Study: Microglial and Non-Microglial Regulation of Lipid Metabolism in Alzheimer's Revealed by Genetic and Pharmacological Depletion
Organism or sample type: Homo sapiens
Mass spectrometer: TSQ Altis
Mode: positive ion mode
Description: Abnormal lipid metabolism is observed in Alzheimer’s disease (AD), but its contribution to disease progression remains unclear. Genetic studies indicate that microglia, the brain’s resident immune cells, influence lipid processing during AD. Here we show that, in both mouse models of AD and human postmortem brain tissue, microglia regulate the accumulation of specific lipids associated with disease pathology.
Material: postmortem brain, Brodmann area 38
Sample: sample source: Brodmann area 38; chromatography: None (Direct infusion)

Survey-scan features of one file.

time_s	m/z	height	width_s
322	867.0	1.7e5	6
322	842.1	1.7e5	10
323	880.7	2.1e5	22
323	912.1	1.7e5	13
324	919.1	2.2e5	21
324	964.5	1.6e5	10
325	905.3	2.1e5	45
325	896.5	2.0e5	8
326	603.9	2.3e5	18
326	968.6	1.9e5	6
326	887.8	1.9e5	268
327	686.9	2.3e5	11
327	940.6	2.2e5	7
327	898.3	2.0e5	22
328	993.9	2.2e5	14
328	961.0	2.1e5	16
328	716.3	2.1e5	9
328	857.1	2.1e5	3
328	960.0	2.0e5	16
328	981.7	2.0e5	18
329	871.6	2.1e5	11
329	974.5	2.1e5	5
329	917.8	2.1e5	28
329	992.7	2.0e5	66
329	865.1	2.0e5	6
329	924.4	1.7e5	6
329	702.7	2.1e5	11
329	732.3	2.1e5	9
329	973.6	2.0e5	22
329	979.7	1.9e5	19
329	990.0	1.7e5	6
330	959.6	2.3e5	8
330	889.9	2.0e5	18
330	938.8	2.0e5	22
330	727.2	1.9e5	6
330	887.3	1.8e5	16
331	637.9	2.3e5	6
331	860.2	2.2e5	18
331	976.0	2.1e5	20
331	869.2	2.0e5	7
331	950.7	1.7e5	12
332	862.5	2.0e5	9
332	919.8	2.0e5	4
333	937.5	2.1e5	26
333	858.6	2.0e5	7
333	873.0	2.1e5	10
333	811.0	2.1e5	8
333	858.3	1.4e5	7
334	991.8	2.0e5	308
334	839.2	2.0e5	6
334	934.3	1.9e5	47
335	603.9	2.2e5	7
335	602.1	2.2e5	14
335	668.7	2.1e5	8
335	908.8	1.9e5	11
335	960.7	1.8e5	18
335	951.2	1.5e5	7
336	731.8	2.2e5	9
336	702.8	2.0e5	24
336	995.3	1.6e5	7
336	861.2	1.4e5	6
337	921.0	1.7e5	12
337	943.3	1.6e5	6
337	885.8	1.5e5	5
337	926.8	2.0e5	18
338	870.0	2.1e5	15
338	886.5	2.0e5	24
338	982.9	2.0e5	23
338	959.4	2.0e5	5
338	924.3	1.7e5	12
338	894.2	1.7e5	18
339	964.2	2.1e5	6
339	644.2	1.9e5	11
339	837.2	1.8e5	7
340	979.1	2.0e5	7
340	895.1	1.7e5	6
341	935.5	2.2e5	22
341	911.0	2.1e5	21
341	966.9	2.0e5	3
341	845.2	2.0e5	3
341	826.1	2.0e5	5
341	976.6	1.9e5	31
341	918.6	2.3e5	31
341	622.0	2.3e5	6
341	827.0	2.2e5	10
341	911.5	1.9e5	6
341	624.8	1.7e5	6
342	912.5	2.2e5	21
342	901.0	2.2e5	13
342	969.4	2.1e5	33
342	865.9	2.0e5	19
343	844.3	2.0e5	14
343	926.7	2.0e5	28
344	910.0	1.9e5	6
344	963.3	1.8e5	7
345	975.6	2.0e5	26
345	829.2	2.0e5	6
345	924.7	2.2e5	25
345	873.6	2.0e5	15
345	886.1	1.9e5	10
345	939.7	1.7e5	42
346	937.9	2.3e5	30
346	980.5	2.3e5	9
346	896.3	2.1e5	20
346	876.3	2.1e5	8
346	871.0	2.1e5	14
346	884.9	2.0e5	15
346	981.1	2.0e5	18
346	950.8	1.9e5	21
347	847.2	2.3e5	8
347	856.2	2.3e5	23
347	958.3	2.2e5	9
347	887.6	2.1e5	24
347	982.0	2.1e5	25
347	979.6	1.9e5	35
347	894.3	1.9e5	6
348	953.1	2.2e5	12
348	906.6	2.2e5	9
348	984.5	2.0e5	46
348	954.6	1.9e5	37
348	983.5	1.9e5	30
348	926.2	1.8e5	10
348	610.1	1.7e5	22
349	912.1	2.1e5	14
349	885.5	2.0e5	30
349	632.1	1.9e5	6
349	896.6	1.8e5	4
349	838.2	1.8e5	5
349	992.5	1.6e5	7
349	956.2	2.1e5	6
349	997.3	2.1e5	34
349	894.7	1.9e5	17
349	940.1	1.7e5	5
350	994.3	2.2e5	10
350	658.2	2.1e5	18
350	965.9	2.0e5	37
350	881.8	2.0e5	32
350	678.6	1.9e5	7
351	701.8	2.3e5	9
351	998.6	2.1e5	37
351	960.2	2.0e5	11
351	993.3	1.7e5	13
352	874.5	2.2e5	17
352	977.0	1.7e5	30
353	978.7	2.2e5	43
353	989.7	2.1e5	22
354	615.0	2.1e5	15
354	919.9	2.1e5	25
354	866.7	2.0e5	38
354	983.7	1.7e5	12
354	882.5	2.2e5	52
354	942.8	2.2e5	21
354	906.8	2.1e5	25
355	923.1	2.2e5	7
355	919.2	2.1e5	10
355	950.4	1.8e5	11
355	937.4	1.8e5	18
355	939.7	1.7e5	6
356	925.1	2.1e5	6
356	922.3	1.9e5	18
357	881.3	2.2e5	19
357	862.1	2.0e5	8
357	876.5	1.9e5	26
358	824.2	2.1e5	5
358	929.1	2.1e5	3
358	938.3	1.3e5	6
358	677.9	2.2e5	20
358	961.3	2.0e5	12
359	668.1	2.0e5	7
359	985.8	2.0e5	21
359	873.2	2.0e5	5
359	981.5	1.8e5	22
359	983.2	1.5e5	11
360	874.0	2.0e5	8
360	925.8	2.0e5	18
360	936.9	1.8e5	8
360	600.8	1.8e5	6
360	883.0	1.7e5	23
360	900.0	1.6e5	9
361	857.3	2.1e5	10
361	874.9	1.9e5	10
361	868.1	1.9e5	10
361	917.4	1.8e5	6
361	701.9	1.5e5	6
362	968.6	2.2e5	30
362	975.9	1.9e5	28
362	806.2	1.9e5	6
362	919.2	1.9e5	4
362	879.7	1.9e5	11
362	940.5	1.9e5	22
362	828.1	1.8e5	6
362	884.9	2.3e5	16
362	619.9	2.3e5	6
362	979.2	2.2e5	15
362	856.5	2.1e5	14
362	886.6	2.1e5	30
362	865.2	1.9e5	6
362	717.4	1.8e5	7
362	867.1	1.8e5	10
362	895.0	1.5e5	6
363	839.2	1.6e5	6
363	989.3	1.4e5	3
364	718.2	2.2e5	8
364	910.9	1.8e5	8
365	994.8	1.9e5	35
365	887.9	1.8e5	30
365	969.0	7.0e4	4
366	726.3	2.3e5	18
366	627.7	2.1e5	10
366	904.1	1.9e5	10
366	602.2	1.6e5	10
367	889.3	2.1e5	10
367	958.8	2.0e5	18
367	995.3	1.9e5	26
367	990.6	1.9e5	15
368	658.7	2.2e5	13
368	972.8	2.0e5	19
368	926.4	1.9e5	10
368	908.2	1.6e5	10
368	618.2	1.6e5	14
368	942.3	1.3e5	6
369	610.1	2.2e5	6
369	976.2	2.1e5	13
369	887.1	1.9e5	38
369	925.0	1.9e5	12
369	894.5	1.9e5	11
370	974.9	2.3e5	14
370	929.2	2.0e5	7
370	950.2	1.7e5	7
370	873.7	2.0e5	26
370	994.3	1.7e5	20
370	973.2	1.5e5	10
371	935.7	2.1e5	18
371	969.9	2.1e5	13
371	654.3	2.0e5	12
371	934.2	2.0e5	10
371	911.1	1.9e5	14
371	852.2	1.9e5	9
372	652.9	2.3e5	7
372	889.6	1.8e5	12
373	880.7	2.3e5	13
374	997.2	2.2e5	12
374	992.7	1.9e5	31
374	921.2	1.8e5	6
374	604.0	1.8e5	10
374	996.3	1.8e5	10
374	839.2	1.6e5	10
374	887.5	1.4e5	10
374	856.8	2.2e5	10
374	877.2	2.2e5	20
374	982.9	2.2e5	13
374	749.9	2.1e5	9
374	907.5	2.0e5	47
374	972.4	1.9e5	7
375	715.7	2.1e5	3
375	999.0	2.1e5	10
375	981.7	2.0e5	14
375	876.2	1.8e5	14
376	601.7	2.3e5	30
376	872.3	2.3e5	9
376	874.4	2.2e5	16
376	875.7	2.1e5	38
376	845.0	2.0e5	7
377	621.9	2.2e5	20
377	927.2	2.0e5	18
377	865.9	1.9e5	10
377	837.4	1.8e5	18
377	965.7	1.6e5	21
377	952.0	1.4e5	6
378	958.3	2.1e5	25
378	843.1	2.1e5	6
378	896.0	1.8e5	8
378	975.4	1.6e5	14
378	888.3	2.2e5	25
379	924.7	2.2e5	26
379	873.3	2.1e5	8
380	864.8	2.2e5	19
380	981.0	2.1e5	7
380	955.9	2.1e5	18
380	885.0	2.1e5	19
380	961.1	1.9e5	15
380	862.3	1.8e5	15
381	702.3	2.2e5	48
381	941.7	2.1e5	15
381	868.2	2.0e5	12
381	980.2	1.8e5	21
382	894.5	1.9e5	40
382	917.5	2.2e5	19
382	838.3	2.2e5	6
382	860.2	2.1e5	14
382	979.6	1.9e5	14
382	935.5	1.6e5	11
383	852.3	2.1e5	8
383	998.5	2.0e5	21
384	825.3	2.0e5	5
384	988.2	1.6e5	11
385	893.8	1.6e5	9
385	984.1	1.5e5	6
386	864.5	1.8e5	5
386	953.3	1.7e5	20
386	992.3	1.7e5	19
387	986.4	2.0e5	16
387	935.2	1.9e5	5
387	690.1	1.8e5	7
388	862.7	2.2e5	47
388	942.2	2.2e5	15
388	958.6	2.1e5	19
388	980.7	1.6e5	3
389	970.2	2.2e5	8
389	969.7	1.8e5	17
389	997.0	1.7e5	6
389	994.9	1.6e5	6
390	966.4	2.1e5	7
390	937.6	1.9e5	6
390	870.5	2.3e5	25
390	889.1	2.0e5	34
390	715.2	2.0e5	11
391	672.1	2.2e5	19
391	923.0	2.0e5	11
392	687.0	2.3e5	6
392	610.1	2.2e5	14
392	857.3	2.1e5	22
392	895.5	2.0e5	32
393	644.3	2.2e5	6
393	900.4	1.9e5	5
393	917.0	1.7e5	11
393	938.7	1.7e5	5
394	906.4	2.3e5	11
394	925.2	2.2e5	5
394	895.1	1.8e5	16
394	842.2	1.7e5	16
394	999.3	1.6e5	10
394	984.5	1.6e5	7
394	875.4	2.1e5	22
394	937.3	2.0e5	33
394	961.1	1.9e5	26
394	936.1	1.9e5	17
394	895.9	1.8e5	11
395	987.5	2.2e5	9
395	956.8	2.2e5	9
395	970.5	2.2e5	9
395	888.7	1.9e5	33
395	919.1	1.8e5	10
396	909.0	2.2e5	6
396	602.3	2.2e5	6
396	908.1	1.9e5	6
396	950.4	1.7e5	8
397	942.0	2.3e5	6
397	611.3	2.3e5	11
397	612.8	2.2e5	9
398	716.6	2.3e5	30
398	856.3	2.2e5	22
398	971.9	2.1e5	22
398	869.0	2.0e5	13
398	847.1	1.9e5	11
398	939.2	1.9e5	27
398	980.7	1.8e5	10
398	845.2	1.7e5	6
398	934.8	2.2e5	15
398	967.7	2.1e5	8
398	999.0	1.7e5	14
399	872.4	2.1e5	22
399	983.3	1.7e5	16
400	971.3	1.9e5	14
401	955.4	2.0e5	42
401	965.3	1.8e5	6
401	880.4	1.7e5	5
402	855.3	2.0e5	5
402	843.2	1.1e5	5
402	921.1	2.2e5	11
402	733.9	2.1e5	8
402	887.4	2.0e5	16
402	969.4	1.9e5	10
403	893.3	1.8e5	16
404	726.2	2.2e5	10
404	898.1	2.1e5	6
405	988.8	2.1e5	22
405	911.3	2.0e5	11
406	997.1	1.6e5	5
406	772.2	2.2e5	10
406	941.1	2.1e5	16
406	980.4	1.9e5	10
406	964.4	1.8e5	24
407	859.9	2.3e5	14
407	623.7	1.9e5	7
408	871.2	2.3e5	22
409	957.2	2.3e5	12
409	868.0	2.1e5	8
409	905.5	2.1e5	11
410	894.7	2.2e5	9
410	839.2	2.3e5	14
410	863.1	2.0e5	10
410	645.9	1.4e5	6
411	901.0	2.1e5	11
411	612.0	1.7e5	6
411	878.1	1.4e5	5
411	624.7	1.4e5	8
412	871.7	2.2e5	13
412	925.5	2.0e5	3
413	992.0	1.6e5	13
414	857.2	1.7e5	6
414	895.2	1.8e5	7
415	975.9	1.8e5	5
416	973.1	1.1e5	3
